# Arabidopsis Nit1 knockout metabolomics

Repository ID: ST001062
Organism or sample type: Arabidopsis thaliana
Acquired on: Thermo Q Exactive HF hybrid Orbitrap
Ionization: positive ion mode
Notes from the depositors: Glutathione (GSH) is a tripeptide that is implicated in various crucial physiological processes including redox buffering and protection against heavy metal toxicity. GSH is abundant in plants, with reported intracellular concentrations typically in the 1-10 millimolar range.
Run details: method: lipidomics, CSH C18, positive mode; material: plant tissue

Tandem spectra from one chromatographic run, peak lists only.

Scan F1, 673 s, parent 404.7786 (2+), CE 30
79.0543 4
81.0701 13
93.0699 4
95.0857 10
109.1015 5
123.1170 3
166.1354 5
179.1431 14
203.1543 5
247.2059 6
261.2216 15
306.2783 3
331.2633 16
334.2687 100
334.7701 28
349.2743 26
350.2769 4
387.2884 3
406.3057 3
667.5272 3

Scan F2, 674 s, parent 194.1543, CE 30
98.0603 1
104.0709 3
129.0729 1
135.0440 2
194.1542 100

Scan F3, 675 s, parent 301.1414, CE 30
301.1421 100
301.1847 1

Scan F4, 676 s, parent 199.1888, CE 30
74.0966 2
80.9481 1
82.9448 1
100.0756 1
199.1889 100

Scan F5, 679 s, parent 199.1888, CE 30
74.0966 1
80.9482 2
82.9448 1
199.1889 100

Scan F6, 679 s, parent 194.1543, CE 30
98.0602 2
104.0708 3
124.0758 1
129.0731 1
135.0437 2
194.1542 100

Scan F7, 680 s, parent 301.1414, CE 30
220.1901 1
301.1420 100

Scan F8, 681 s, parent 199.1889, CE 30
74.0967 2
80.9480 2
82.9449 1
100.0755 1
199.1888 100

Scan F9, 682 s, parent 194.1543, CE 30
98.0602 1
104.0708 3
129.0731 1
135.0438 2
194.1541 100

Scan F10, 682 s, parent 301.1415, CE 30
301.1420 100

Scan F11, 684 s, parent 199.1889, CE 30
74.0967 1
80.9480 2
82.9449 1
100.0755 1
199.1889 100

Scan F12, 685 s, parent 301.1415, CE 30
106.0649 1
301.1420 100

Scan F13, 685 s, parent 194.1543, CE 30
98.0601 1
104.0707 3
129.0731 1
135.0447 1
194.1542 100

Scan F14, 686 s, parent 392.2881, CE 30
71.0857 19
72.0889 3
81.0700 3
83.0855 2
85.1011 3
95.0857 5
109.1012 3
149.0235 100
150.0269 54
166.1353 3
167.0341 14
168.0373 7
179.1434 11
203.1536 3
247.2054 4
261.2219 12
282.2795 4
322.2686 57
331.2636 9
349.2752 14

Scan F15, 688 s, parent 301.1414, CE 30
106.0653 1
301.1422 100

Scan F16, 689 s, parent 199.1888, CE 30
74.0967 1
80.9479 1
199.1889 100

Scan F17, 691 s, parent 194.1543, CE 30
98.0602 1
104.0708 2
129.0729 1
135.0437 2
194.1541 100

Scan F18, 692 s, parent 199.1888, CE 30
74.0965 2
80.9480 1
82.9449 1
100.0759 1
199.1889 100

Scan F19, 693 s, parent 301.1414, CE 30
214.1676 2
301.1421 100

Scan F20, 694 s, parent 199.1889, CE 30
74.0966 1
80.9480 2
82.9448 1
199.1890 100

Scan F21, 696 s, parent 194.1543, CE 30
98.0601 1
104.0709 2
129.0728 1
135.0445 2
194.1542 100

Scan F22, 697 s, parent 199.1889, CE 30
74.0966 2
80.9480 1
82.9450 1
199.1890 100

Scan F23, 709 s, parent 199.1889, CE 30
74.0966 2
80.9481 1
100.0757 1
199.1889 100

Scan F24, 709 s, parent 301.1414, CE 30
301.1422 100
301.1845 1

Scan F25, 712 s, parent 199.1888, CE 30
74.0964 1
80.9480 2
82.9450 1
199.1888 100

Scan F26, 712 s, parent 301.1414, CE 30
213.1618 4
301.1421 100

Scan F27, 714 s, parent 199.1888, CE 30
74.0966 2
80.9482 1
82.9448 1
199.1889 100

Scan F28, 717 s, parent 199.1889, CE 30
74.0965 2
80.9480 2
82.9449 1
100.0757 1
199.1889 100

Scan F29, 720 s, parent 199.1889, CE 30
74.0965 1
80.9480 1
199.1889 100

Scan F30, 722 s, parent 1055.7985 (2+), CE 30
73.0470 39
91.0575 60
149.0450 14
167.0556 53
221.0846 13
223.0636 23
225.0431 59
226.0435 11
239.0952 85
240.0962 17
241.0924 7
285.0099 34
286.0102 9
295.1033 9
299.0620 100
300.0627 25
301.0602 13
344.9763 7
355.0704 77
356.0712 26
357.0685 13
359.0288 53
360.0293 18
361.0270 8
371.1006 11
415.0370 8
429.0889 26
430.0897 10

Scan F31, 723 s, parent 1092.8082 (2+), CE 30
73.0469 33
91.0575 51
149.0450 13
167.0555 46
221.0846 16
223.0636 23
225.0429 54
226.0434 10
239.0952 89
240.0961 17
285.0097 31
295.1036 14
299.0618 100
300.0624 27
301.0598 12
355.0702 99
356.0709 33
357.0685 17
359.0286 47
360.0290 14
361.0269 8
371.1011 19
373.0805 8
415.0374 9
429.0892 41
430.0896 18
431.0876 9
503.1077 10

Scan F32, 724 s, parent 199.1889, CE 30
74.0965 2
80.9481 1
82.9448 1
199.1889 100

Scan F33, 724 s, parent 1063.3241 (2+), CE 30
73.0469 18
91.0575 35
149.0451 11
167.0556 52
168.0560 6
221.0845 16
225.0431 53
226.0438 12
239.0952 100
240.0960 25
241.0926 13
285.0101 12
295.1037 21
296.1049 7
299.0620 52
300.0626 16
301.0591 9
313.1134 6
355.0703 33
356.0712 15
357.0679 9
359.0284 20
360.0301 8
369.1224 13
371.1017 7
429.0885 12
430.0913 6
431.0866 6

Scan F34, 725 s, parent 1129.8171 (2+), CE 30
73.0469 43
91.0574 55
149.0448 17
167.0554 49
221.0844 18
223.0635 21
225.0428 60
226.0433 11
239.0950 85
240.0956 17
281.0511 9
285.0095 37
286.0103 9
295.1033 13
299.0617 100
300.0623 26
301.0594 10
344.9759 8
355.0700 84
356.0707 26
357.0683 12
359.0284 45
360.0288 14
371.1009 15
415.0366 8
429.0887 34
430.0895 14
503.1078 8

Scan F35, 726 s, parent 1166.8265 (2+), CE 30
73.0469 43
91.0575 48
149.0451 15
167.0556 52
221.0845 13
223.0639 19
225.0430 58
226.0434 10
239.0952 93
240.0959 16
285.0098 36
286.0101 7
295.1034 15
299.0619 100
300.0625 25
301.0600 9
344.9759 7
355.0703 93
356.0707 28
357.0686 11
359.0287 51
360.0294 13
369.1225 7
371.1014 15
415.0370 9
429.0891 36
430.0898 14
503.1080 8

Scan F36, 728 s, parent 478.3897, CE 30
88.1122 100

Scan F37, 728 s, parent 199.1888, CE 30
74.0966 2
100.0760 1
199.1889 100

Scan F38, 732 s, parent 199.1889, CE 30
74.0965 2
80.9480 1
199.1890 100

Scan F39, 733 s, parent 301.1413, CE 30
106.0653 1
301.1429 100

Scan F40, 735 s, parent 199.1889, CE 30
74.0965 1
80.9477 1
100.0755 1
199.1890 100

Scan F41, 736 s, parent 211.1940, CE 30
88.1123 100

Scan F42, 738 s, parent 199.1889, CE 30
74.0965 2
80.9478 1
199.1889 100

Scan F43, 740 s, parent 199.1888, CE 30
74.0964 1
80.9480 1
83.0855 1
100.0760 1
199.1889 100

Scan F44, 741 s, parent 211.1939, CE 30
88.1122 100

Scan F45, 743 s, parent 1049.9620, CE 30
95.0857 1
637.6261 10
681.6165 8
1049.9612 100

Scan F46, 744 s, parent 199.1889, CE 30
74.0965 1
80.9480 2
82.9450 1
83.0857 1
100.0756 1
199.1888 100

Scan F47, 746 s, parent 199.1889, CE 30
74.0964 1
80.9480 3
82.9450 1
199.1889 100

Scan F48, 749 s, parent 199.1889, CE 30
74.0966 2
80.9480 4
82.9449 2
199.1889 100

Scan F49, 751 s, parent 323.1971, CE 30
80.9480 100
219.1534 79
290.8555 60

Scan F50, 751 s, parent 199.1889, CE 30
74.0966 2
80.9481 4
82.9450 2
199.1889 100

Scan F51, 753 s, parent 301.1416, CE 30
213.1622 3
301.1421 100
